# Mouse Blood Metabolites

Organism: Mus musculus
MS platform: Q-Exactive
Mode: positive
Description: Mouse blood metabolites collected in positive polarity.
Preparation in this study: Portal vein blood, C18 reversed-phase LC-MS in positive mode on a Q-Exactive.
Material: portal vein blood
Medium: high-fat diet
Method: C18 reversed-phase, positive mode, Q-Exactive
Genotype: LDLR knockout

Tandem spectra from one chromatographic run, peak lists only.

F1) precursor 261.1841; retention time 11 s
57.071:213 84.960:111 85.960:54 119.087:60 173.867:55 205.126:87 233.736:70 261.184:999

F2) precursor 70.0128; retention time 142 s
56.965:999 67.510:211

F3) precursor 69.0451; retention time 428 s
55.042:8 69.045:999

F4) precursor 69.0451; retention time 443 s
55.042:6 69.045:999

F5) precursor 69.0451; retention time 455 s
55.042:5 69.045:999
